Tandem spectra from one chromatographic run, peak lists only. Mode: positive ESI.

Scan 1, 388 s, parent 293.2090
293.2065=100;
277.2166=32;
195.0093=28;
240.9825=21;
246.1323=20;
233.1636=18;
84.9590=18;
247.1739=17;
275.2044=17;
193.0013=16;
257.0046=15;
134.9445=15;
185.1001=15;
176.9572=14;
171.0136=13;
247.0903=13;
269.9967=13;
139.0101=11;
162.0011=11;
291.1914=11;
198.9957=11;
98.9823=10;
166.9422=10;
209.0007=10;
93.0697=7;
279.9536=7

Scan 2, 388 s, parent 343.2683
325.2569=100;
341.2563=45;
229.0796=31;
77.0025=30;
307.2439=28;
325.2015=23;
146.0546=20;
153.0778=19;
137.0582=18;
95.0188=18;
326.2539=17;
287.1985=17;
303.0762=16;
301.0439=16;
341.2056=16;
83.0828=16;
95.0477=16;
171.1376=16;
220.9227=15;
300.2029=15;
81.0713=15;
302.0128=14;
303.0479=14;
307.1911=14;
78.0046=14;
249.1098=13;
321.1072=13;
247.0908=13

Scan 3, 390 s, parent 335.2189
333.1772=100;
207.1377=88;
278.1763=61;
115.0075=60;
260.9859=55;
249.1920=50;
172.2182=48;
190.8309=48;
143.1872=46;
131.0019=45;
316.0023=45;
123.0315=44;
290.6917=41;
292.9005=39;
179.0579=38;
254.0298=38;
217.1100=37;
316.0309=37;
333.2074=37;
137.0689=36;
98.9832=35;
277.1075=35;
283.0660=35;
187.0040=34;
184.9866=32;
242.1126=31;
258.8485=31;
277.1377=31

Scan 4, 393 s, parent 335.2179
335.2198=100;
333.2092=34;
279.2012=15;
331.9691=13;
283.0870=13;
133.0646=12;
275.0884=11;
217.0760=11;
333.1741=11;
298.9564=11;
227.0109=10;
140.9209=10;
251.9569=10;
286.7451=9;
149.1301=9;
224.1352=9;
244.9888=9;
312.8812=9;
147.0025=9;
311.1944=8;
111.0243=8;
153.1674=8;
301.0412=8;
80.9416=7;
166.1008=5;
317.0934=4

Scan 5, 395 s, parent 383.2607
383.2567=100;
381.2425=63;
211.0674=30;
229.0748=21;
331.2159=18;
157.0014=15;
194.9862=14;
197.0815=14;
193.1010=14;
199.0632=13;
145.0282=13;
203.1161=13;
197.0535=12;
330.2112=12;
166.0196=12;
269.0723=12;
237.1114=11;
347.1557=11;
106.0311=11;
349.0457=11;
102.0624=10;
174.9480=10;
218.0901=10;
225.1143=10;
326.0283=10;
317.2068=10;
195.0211=10;
215.0941=10

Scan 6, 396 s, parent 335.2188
335.2171=100;
189.1658=17;
333.2015=17;
272.2114=14;
186.0904=13;
244.8291=13;
135.0051=12;
105.0309=12;
248.9034=12;
123.0804=12;
240.8571=12;
157.0210=11;
177.1265=11;
186.9181=11;
185.0471=11;
294.8840=11;
232.9700=10;
203.9116=10;
333.1352=10;
311.1936=9;
131.0021=9;
276.0754=9;
129.0929=8;
138.0619=8;
216.9121=8;
229.0749=8;
232.1794=7;
279.1960=6

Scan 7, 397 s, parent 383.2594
383.2574=100;
381.2444=34;
366.9634=12;
237.0046=11;
195.9796=10;
284.9183=10;
331.0040=10;
272.1556=10;
149.0952=9;
253.0280=9;
365.2097=9;
181.0750=9;
204.9703=9;
229.0962=9;
353.0260=9;
262.0956=9;
158.9942=8;
367.1970=8;
297.1759=8;
81.0717=8;
196.0425=8;
221.0513=8;
197.0136=8;
231.0777=8;
247.0856=7;
298.0527=7;
171.0341=7;
349.9964=7

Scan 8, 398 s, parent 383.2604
383.2575=100;
381.2368=18;
381.1292=10;
229.0837=9;
321.1891=9;
349.1052=9;
125.0573=8;
296.0412=8;
77.0034=8;
195.1019=8;
255.0856=8;
228.9698=8;
287.1660=8;
358.9879=8;
343.9701=7;
215.0154=7;
247.0461=7;
247.0853=7;
110.1042=6;
319.1637=6;
211.0647=6;
120.0343=6;
145.0523=6;
261.1922=6;
249.0135=6;
303.1801=6;
359.2402=6;
118.0339=5

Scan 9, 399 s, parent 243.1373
243.1366=100;
108.0933=16;
191.0236=15;
123.1219=15;
127.0578=14;
160.9915=14;
80.9466=13;
115.9535=12;
235.1755=12;
153.0697=11;
168.9793=11;
180.0701=11;
227.0423=11;
114.9222=11;
171.0306=10;
215.0590=10;
156.1404=10;
157.0159=10;
190.1160=10;
241.1081=9;
82.9449=9;
175.0273=7;
210.1639=7;
162.9746=7

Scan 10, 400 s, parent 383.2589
383.2585=100;
381.2481=17;
268.9724=7;
308.9514=6;
181.0860=6;
329.1343=6;
159.0070=5;
139.0747=5;
285.0147=5;
296.1190=5;
99.0789=5;
346.1302=5;
93.0713=5;
153.0538=5;
197.1206=5;
285.1100=5;
272.0865=4;
303.1664=4;
326.8774=4;
239.1627=4;
302.1083=4;
90.0939=4;
323.0097=4;
367.1458=4;
233.1151=4;
268.8501=4;
306.2853=4;
201.0079=4

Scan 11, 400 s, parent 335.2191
335.2210=100;
333.2062=53;
293.2464=12;
216.0892=11;
283.1755=10;
140.9824=9;
97.0896=8;
264.1276=8;
249.1699=8;
229.0771=8;
159.0500=7;
223.0632=7;
241.0220=7;
300.0841=7;
139.0420=7;
149.0647=7;
273.0933=7;
161.0477=6;
249.0258=6;
156.9138=5;
277.7300=5;
145.0375=5;
175.0009=4;
333.3215=4;
275.1013=4;
271.1231=3

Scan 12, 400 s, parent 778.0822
694.0002=100;
736.0255=48;
449.9437=30;
120.0818=23;
740.4272=19;
320.9192=18;
233.9844=18;
246.9037=18;
386.9838=17;
571.6775=17;
154.9449=17;
99.0711=16;
499.1937=16;
120.0556=16;
138.0780=16;
344.1659=16;
406.9121=16;
169.0959=15;
245.9408=15;
373.9241=15;
362.1254=14;
590.9881=14;
289.1853=14;
359.1813=14;
679.0910=14;
773.9197=14;
84.0455=14;
224.1000=14

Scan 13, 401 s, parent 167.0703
84.9603=100;
167.0725=74;
143.9972=61;
125.9874=39;
149.0587=39;
151.0962=28;
162.0097=26;
139.1176=24;
131.0016=16;
107.0693=14;
148.0774=14;
123.0826=13;
121.0302=13;
124.0433=12;
89.9426=12;
139.0421=11;
105.0320=5

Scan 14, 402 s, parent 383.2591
383.2617=100;
381.2420=35;
229.0753=30;
80.9498=24;
381.7486=18;
320.9582=17;
201.0845=14;
342.1976=14;
335.1610=14;
211.0675=13;
123.0816=12;
191.0231=12;
197.0527=12;
207.0562=12;
81.0716=11;
131.0536=11;
253.1072=11;
175.1479=10;
256.9588=10;
267.9768=10;
359.1889=10;
203.0207=10;
234.0732=10;
372.9748=10;
236.9669=9;
308.2405=9;
331.1609=9;
328.2769=8

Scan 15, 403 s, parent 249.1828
249.1852=100;
217.0592=12;
115.0768=9;
141.0126=8;
207.0503=8;
156.9901=8;
134.0494=7;
139.0876=7;
158.9945=6;
161.0269=6;
177.1295=6;
101.0632=5;
213.0102=5;
109.0581=4;
188.9418=4;
166.9436=3;
180.1786=2

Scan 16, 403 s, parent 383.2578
383.2615=100;
155.0657=18;
367.1956=18;
372.2515=17;
381.2512=17;
328.0009=15;
206.0994=14;
145.0946=14;
214.9656=14;
165.0680=13;
310.8959=12;
337.1987=12;
189.0543=12;
134.1059=12;
209.1062=11;
250.8871=11;
258.9952=11;
238.1132=10;
204.9654=10;
347.1263=10;
353.8593=10;
334.8372=9;
251.1275=9;
233.0706=8;
281.1034=8;
323.0822=8;
324.0426=8;
339.2273=8

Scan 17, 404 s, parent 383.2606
383.2590=100;
260.0080=17;
281.1587=17;
381.2441=15;
328.9814=14;
341.2998=13;
229.0799=13;
381.2034=13;
205.0909=12;
319.0731=12;
328.0264=12;
197.0528=11;
196.1125=10;
260.0609=10;
155.1075=10;
374.9847=10;
184.0737=10;
259.1138=10;
208.8587=9;
257.1008=9;
263.0896=9;
295.2025=9;
297.9634=9;
183.0614=8;
349.1841=8;
362.0962=8;
331.2238=7;
248.0842=7

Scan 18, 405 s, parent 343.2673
326.2607=100;
325.2543=86;
343.2706=79;
77.0060=27;
97.1035=24;
137.1387=23;
95.0168=21;
78.0073=20;
109.1127=18;
133.0870=18;
247.0740=17;
113.0259=17;
198.0492=17;
209.1203=16;
335.9472=16;
287.1629=15;
196.0313=15;
127.0598=14;
147.1108=14;
303.2215=14;
123.0833=12;
302.2210=12;
101.0518=12;
304.2128=12;
79.0078=11;
235.0263=11;
287.0417=11;
331.1955=11

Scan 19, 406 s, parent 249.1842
249.1829=100;
156.9647=6;
184.9699=6;
154.1120=6;
190.8507=6;
224.0409=6;
95.0644=6;
127.9647=5;
151.1141=5;
135.0877=5;
127.1096=5;
165.1154=5;
129.0584=4;
193.0817=4;
161.0275=4;
191.0711=4;
225.1453=4;
153.0091=3;
207.1176=3;
169.9950=2;
189.1262=2;
195.0467=2;
99.0796=2

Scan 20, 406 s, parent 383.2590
383.2570=100;
381.2393=23;
301.1002=12;
295.1946=11;
343.1086=11;
110.0698=10;
267.0256=10;
137.0986=9;
195.0920=9;
231.0662=9;
265.1707=9;
303.2047=9;
203.0981=9;
237.1114=8;
251.1239=8;
259.0799=8;
261.1052=8;
381.3016=8;
331.2115=8;
107.0123=7;
302.9547=7;
341.0609=7;
312.0319=6;
330.2047=6;
185.0624=5;
250.1986=5;
306.8765=5;
293.2841=4

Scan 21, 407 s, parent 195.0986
195.0996=100;
167.0701=34;
135.0441=26;
146.0310=19;
106.0400=18;
133.9693=17;
182.1084=14;
138.0722=12;
95.0903=11;
98.9889=11;
81.0718=11;
88.9246=10

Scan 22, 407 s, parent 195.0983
135.0455=100;
167.0733=32;
80.9473=29;
174.1104=26;
174.0613=26;
98.9942=24;
166.0292=23;
177.1017=23;
77.0400=22;
120.0841=22;
178.0136=22;
95.0484=21;
121.1057=20;
152.9549=20;
181.0158=19;
124.0462=17;
143.9715=17;
83.0194=17;
118.9198=17;
113.9399=16;
137.1560=16;
177.0269=16;
149.0109=15;
154.9750=14;
164.0987=14;
134.0198=13;
135.0054=11;
139.0348=7

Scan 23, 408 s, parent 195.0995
195.0989=100;
123.0407=32;
138.0642=32;
135.0469=29;
149.0675=28;
101.9411=23;
154.9397=20;
79.0570=19;
135.9571=18;
159.0056=18;
167.0625=18;
159.0872=18;
98.9845=17;
190.0161=17;
157.0843=16;
136.9598=16;
185.0077=16;
128.9791=15;
144.9633=15;
95.0583=14;
149.0140=12;
161.0185=11

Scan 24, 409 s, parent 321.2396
321.2396=100;
319.2232=24;
184.9920=15;
123.0763=13;
125.0802=12;
313.1013=12;
172.0822=10;
246.9913=10;
263.1810=10;
150.8985=10;
253.0979=10;
302.8585=10;
158.9939=9;
274.9003=9;
282.9011=9;
172.9576=9;
168.9456=8;
179.0034=8;
230.0421=8;
230.9969=8;
187.0073=7;
191.0608=7;
209.1522=7;
170.8981=6;
221.1518=3

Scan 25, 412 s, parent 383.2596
383.2571=100;
381.2480=61;
247.0849=34;
199.0619=25;
151.1136=17;
123.0795=17;
102.1260=16;
271.1085=16;
328.0464=15;
253.0630=14;
362.2627=14;
261.0856=14;
328.0219=14;
228.9455=13;
354.0912=12;
329.1584=12;
349.0896=12;
217.0779=12;
287.1296=12;
180.1100=11;
262.9977=11;
298.9810=11;
365.2517=11;
381.2108=11;
248.0881=10;
381.2875=10;
210.8564=10;
149.0590=9

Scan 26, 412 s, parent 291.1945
291.1922=100;
259.0032=28;
273.2106=24;
100.9446=21;
219.0298=21;
101.0593=18;
287.1277=18;
138.0030=17;
253.0115=15;
154.9991=14;
137.0727=14;
173.0976=14;
247.1189=13;
176.9546=13;
180.9875=13;
214.9817=13;
229.0781=12;
111.0436=11;
275.1202=11;
117.0053=10;
262.0688=10;
274.0555=10;
185.8733=8

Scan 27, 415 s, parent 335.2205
335.2218=100;
333.2065=42;
215.1236=21;
131.9774=21;
115.0741=20;
177.0450=20;
299.0815=19;
199.0262=18;
230.0294=18;
224.0586=18;
278.1870=17;
234.9852=16;
331.2141=16;
165.0500=15;
235.8755=15;
274.0882=15;
223.1125=15;
327.0698=15;
181.0682=14;
292.9178=14;
212.0552=14;
296.1025=14;
214.9755=13;
181.0991=13;
197.0292=13;
232.0617=13;
123.0830=12;
186.0033=12

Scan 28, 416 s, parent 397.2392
397.2394=100;
395.2193=27;
379.3169=21;
339.2145=14;
135.1191=13;
245.0462=13;
306.9428=12;
214.9409=12;
254.9492=11;
337.0672=11;
366.1914=10;
262.1534=10;
286.8286=10;
318.8939=10;
189.0807=9;
276.9206=9;
317.1813=9;
224.0217=9;
331.9425=9;
323.0308=9;
334.9449=9;
166.0958=8;
333.0098=8;
87.8976=8;
144.0675=8;
255.0139=8;
354.1548=8;
161.0123=8

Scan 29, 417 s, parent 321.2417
321.2386=100;
319.2288=29;
319.3123=11;
225.0937=10;
165.1249=9;
204.0520=8;
177.0309=8;
255.1002=8;
146.0419=7;
255.9948=7;
169.0673=7;
80.9502=7;
237.1045=7;
186.1063=6;
138.9715=6;
231.0624=6;
182.1517=5;
207.0317=5;
304.2015=5;
155.0179=5;
261.0626=3;
277.1367=3;
97.0657=2

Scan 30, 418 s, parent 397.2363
397.2398=100;
379.3200=51;
395.2123=30;
325.2767=27;
133.0993=24;
373.0219=20;
331.1799=18;
358.1157=18;
177.1290=17;
252.9526=17;
364.2174=17;
289.0728=17;
329.1944=17;
371.1661=17;
323.1508=16;
325.0578=16;
356.9824=16;
93.0731=16;
140.0695=16;
193.0425=16;
267.1100=16;
265.9641=15;
311.1893=15;
83.0208=15;
150.9673=15;
235.0813=15;
262.0357=14;
380.3237=14

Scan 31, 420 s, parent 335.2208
335.2176=100;
333.2092=41;
277.1785=22;
193.0009=22;
162.0266=20;
311.7041=17;
106.0741=16;
215.0582=15;
319.2054=15;
132.0748=15;
143.1060=15;
233.0667=14;
179.0543=14;
217.0105=14;
221.1550=14;
305.0635=14;
331.2270=14;
145.0878=13;
269.1019=12;
295.2032=12;
333.2392=12;
173.0979=11;
235.1315=11;
299.0832=11;
112.9957=11;
164.0383=11;
249.8694=11;
165.0869=10

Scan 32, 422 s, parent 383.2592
383.2564=100;
381.2474=50;
293.2056=10;
135.0494=8;
189.0486=8;
241.0631=8;
98.0689=8;
329.1264=8;
149.1303=7;
276.0918=7;
342.9107=7;
311.1918=7;
237.1019=6;
305.0949=6;
313.1564=6;
334.7990=6;
99.0826=6;
191.1803=6;
223.1742=6;
353.8723=6;
125.0014=5;
345.1605=5;
327.9944=5;
340.9833=5;
378.6540=5;
253.1084=5;
109.1016=4;
141.0927=4

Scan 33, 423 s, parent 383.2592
383.2601=100;
381.2429=30;
194.9981=8;
212.9323=7;
121.0329=6;
271.1484=6;
219.9909=5;
331.2186=5;
223.1771=5;
343.1294=5;
166.9965=5;
320.9657=5;
360.1981=5;
189.0830=5;
99.0456=5;
86.1059=5;
229.0643=5;
321.2493=5;
323.1421=5;
168.9813=4;
217.0827=4;
297.9701=4;
298.9203=4;
322.0201=4;
327.2674=4;
381.1367=4;
325.0867=4;
219.0544=4

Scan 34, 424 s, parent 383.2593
383.2598=100;
381.2459=61;
229.0780=23;
269.2267=17;
319.9977=16;
337.0068=15;
381.1824=13;
185.0396=10;
284.1810=9;
303.1904=9;
306.7616=9;
295.1536=9;
340.0734=9;
122.0750=9;
137.0637=9;
230.0818=9;
326.8583=9;
151.0709=8;
210.9589=8;
372.1811=8;
339.1124=8;
212.9310=7;
245.0082=7;
277.2462=7;
276.9649=7;
326.9577=7;
334.8769=7;
238.0067=7

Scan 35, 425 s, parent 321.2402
321.2409=100;
319.2304=27;
259.1010=8;
298.0186=7;
125.1298=6;
208.1441=6;
303.2352=6;
263.0699=6;
217.0847=6;
280.8584=6;
188.9344=6;
237.1553=6;
194.9513=5;
229.1176=5;
285.2030=5;
319.1987=5;
77.0043=5;
220.9691=5;
102.0871=5;
152.8346=5;
240.1410=5;
193.0925=4;
135.1144=4;
206.0792=4;
300.9800=4;
280.0411=4;
219.0460=4;
301.0563=4

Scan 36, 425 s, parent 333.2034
333.2019=100;
149.0618=42;
225.0472=26;
187.0306=19;
105.0354=14;
169.0363=13;
247.9909=13;
77.0043=13;
145.0624=13;
154.1285=12;
182.0466=12;
215.1117=12;
75.1005=11;
202.0405=11;
190.1439=11;
217.0807=11;
250.8004=11;
275.1802=11;
165.1070=10;
264.0208=10;
209.1865=10;
331.1444=9;
197.0878=9;
211.0965=9;
243.9516=8;
176.9375=8;
299.0751=8;
187.1099=8

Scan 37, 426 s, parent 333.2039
333.2085=100;
305.0841=11;
185.0264=10;
315.2035=9;
314.1379=9;
274.9506=9;
254.2229=8;
84.0395=8;
106.0277=8;
215.1672=8;
273.0019=8;
205.8123=7;
217.0851=7;
205.7608=7;
250.1882=7;
203.1862=7;
212.9977=7;
234.0755=7;
225.0774=6;
312.1585=6;
331.2127=6;
200.0674=6;
201.0579=6;
299.0597=6;
186.0839=6;
303.0209=6;
102.0434=5;
224.1245=5

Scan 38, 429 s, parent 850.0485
808.0005=100;
850.0477=19;
809.0040=19;
675.9849=10;
227.9256=5;
248.9209=4;
299.9338=4;
319.9332=4;
587.5413=4;
676.9456=4;
245.0845=4;
317.9335=3;
788.7157=3;
144.0045=3;
400.2768=3;
276.9758=3;
432.9276=3;
471.9515=3;
431.9459=3;
204.0802=3;
301.1040=3;
255.0269=3;
798.9656=3;
259.1454=3;
440.9541=3;
238.1544=3;
692.3687=3;
815.0269=3

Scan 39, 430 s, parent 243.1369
243.1365=100;
224.0810=24;
185.0435=18;
81.0346=15;
147.0025=15;
203.9401=14;
231.0190=14;
178.9904=14;
227.1977=14;
99.0816=14;
85.0685=13;
123.0802=13;
233.0682=13;
183.8477=12;
238.9978=12;
241.2213=12;
191.0261=12;
228.0246=12;
156.1386=11;
171.1011=11;
151.0582=11;
100.9929=9;
139.1130=9;
195.0182=8;
178.9373=7

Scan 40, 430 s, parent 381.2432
381.2473=100;
135.0423=19;
225.0383=17;
253.1435=17;
275.0643=16;
369.0201=16;
184.8354=15;
197.0507=14;
213.1087=13;
220.0051=13;
247.0920=13;
211.0655=13;
310.9385=13;
379.2346=13;
365.2612=13;
224.0469=12;
327.2715=12;
344.3068=12;
379.3163=12;
255.9873=12;
347.1291=12;
366.2382=12;
345.2285=12;
151.0059=11;
315.1103=11;
322.8338=11;
81.0705=11;
278.9057=11

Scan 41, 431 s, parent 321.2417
321.2390=100;
319.2240=25;
123.0403=7;
99.9890=6;
290.0588=6;
165.0785=4;
263.2120=4;
279.0750=4;
209.0986=4;
235.0774=4;
249.0225=4;
128.9858=3;
192.0173=3;
319.1826=3;
175.0429=3;
267.0877=3;
247.2437=3

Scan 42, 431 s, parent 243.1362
243.1374=100;
225.0518=23;
223.0429=17;
175.0907=17;
219.1306=16;
191.9772=15;
149.0130=14;
227.1623=14;
188.0527=12;
121.1011=12;
158.9936=12;
206.9901=12;
231.0890=12;
150.9714=11;
97.9660=9;
209.1893=5

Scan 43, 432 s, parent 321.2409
321.2405=100;
319.2245=48;
205.0909=7;
307.2280=6;
261.0717=6;
190.0556=6;
285.1959=6;
263.2435=6;
263.1707=5;
285.1684=5;
162.0603=5;
203.0692=5;
187.1447=5;
303.2314=5;
82.0034=5;
187.0282=5;
237.0923=5;
167.0656=5;
176.1457=5;
239.1097=4;
91.0626=4;
151.1513=4;
251.0602=4;
282.0434=4;
83.0919=4;
165.1359=4;
130.8844=4;
155.1101=4

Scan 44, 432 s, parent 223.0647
223.0670=100;
177.0096=26;
200.0978=21;
95.0846=19;
84.9581=17;
210.0159=17;
149.0284=15;
136.8590=14;
177.0596=14;
209.0330=14;
163.1527=13;
165.0549=13;
167.1482=13;
165.0914=12;
159.0075=12;
197.9692=12;
207.0519=12;
190.9977=12;
189.0231=11;
131.0889=10;
208.9815=9

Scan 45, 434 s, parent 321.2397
321.2409=100;
319.2309=19;
287.1768=9;
221.0231=8;
292.0319=8;
99.0423=6;
97.1041=6;
211.7740=6;
119.0892=5;
304.1187=5;
168.9087=5;
303.2790=5;
319.2710=5;
84.9607=5;
195.0043=5;
138.0543=4;
157.9780=4;
135.0798=4;
216.9870=4;
275.1647=3;
199.0662=3;
319.1969=3;
318.2009=3;
237.1069=3

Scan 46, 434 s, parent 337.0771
337.0741=100;
335.2103=19;
335.1880=11;
312.2588=9;
283.0973=8;
269.0600=7;
123.0953=6;
181.0901=6;
312.9461=6;
163.0283=6;
193.1201=6;
201.0857=5;
295.0642=5;
190.0100=5;
217.0759=5;
221.1125=5;
172.9597=5;
237.0812=5;
95.0874=5;
172.1090=5;
157.0309=5;
225.0598=5;
273.0992=4;
135.1165=4;
237.1443=4;
174.9844=4;
277.2338=4;
335.3905=4

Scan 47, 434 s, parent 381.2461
381.2429=100;
324.0939=23;
170.1049=18;
325.1623=18;
345.2444=17;
354.9977=16;
371.3183=16;
101.0594=16;
217.9983=16;
339.2204=16;
344.9789=16;
251.1417=15;
301.0384=15;
347.2264=15;
321.2397=15;
366.2609=15;
229.0471=14;
290.1016=14;
136.9531=12;
173.0476=12;
353.2106=12;
217.0277=12;
357.1905=12;
363.0499=12;
136.1538=11;
229.0784=11;
247.0857=11;
286.9221=11

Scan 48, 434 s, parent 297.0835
109.1025=100;
266.9944=83;
279.2331=73;
267.0244=71;
279.2096=69;
210.9378=68;
248.9924=63;
121.1031=57;
229.0007=55;
95.0177=54;
133.1031=53;
171.1385=53;
283.0296=52;
283.0507=52;
281.0501=51;
81.0693=48;
109.0287=48;
263.2363=45;
85.0271=41;
209.1525=40;
295.2234=38;
95.0496=37;
151.0425=37;
256.9862=37;
149.0116=36;
169.1601=36;
209.0206=36;
253.9780=36

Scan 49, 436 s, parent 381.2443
381.2426=100;
207.1419=20;
116.9911=15;
262.9440=13;
297.1726=12;
164.0798=12;
215.1238=12;
249.1396=12;
359.1931=12;
133.9890=11;
214.9149=11;
273.0681=11;
320.9351=11;
174.9716=10;
345.1774=10;
223.0170=10;
125.1274=9;
159.0273=9;
229.0780=9;
379.2702=9;
321.0438=8;
312.9186=8;
210.9800=8;
113.0683=7;
285.1684=7;
251.1306=7;
341.0551=7;
339.1814=7

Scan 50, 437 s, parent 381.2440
381.2391=100;
339.2242=19;
361.1920=19;
151.1551=18;
203.1319=17;
287.0257=17;
176.9264=15;
80.9471=15;
95.0788=15;
151.0418=14;
345.1041=14;
110.1111=14;
379.2126=14;
179.0647=13;
343.1325=13;
248.0395=12;
251.9692=12;
321.2619=12;
356.2289=12;
357.0145=12;
359.1876=12;
289.1255=12;
344.2644=12;
247.0832=11;
379.2825=11;
77.0046=11;
164.0836=11;
210.9451=11

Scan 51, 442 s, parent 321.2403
321.2428=100;
319.2240=31;
275.9805=12;
102.0643=10;
258.9406=10;
97.1037=9;
185.0511=9;
261.0801=9;
286.7102=9;
128.9828=8;
308.9750=8;
201.9241=8;
263.1584=7;
269.0546=7;
281.0275=7;
239.1169=7;
262.1449=7;
294.9688=7;
132.9849=6;
277.7758=6;
137.0539=6;
286.2156=6;
303.0503=6;
177.1048=5;
255.0061=5;
303.2357=5;
270.0291=5

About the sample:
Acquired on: maXis 4G
Study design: Blood plasma from a twin cohort with healthy individuals and patients with liver cirrhosis (NAFLD), plus mouse samples from germ-free and specific-pathogen-free animals, profiled by untargeted LC-MS metabolomics. The design supports comparing cirrhosis with healthy plasma.
Run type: blank
Project: Nobel twin study blood plasma
Repository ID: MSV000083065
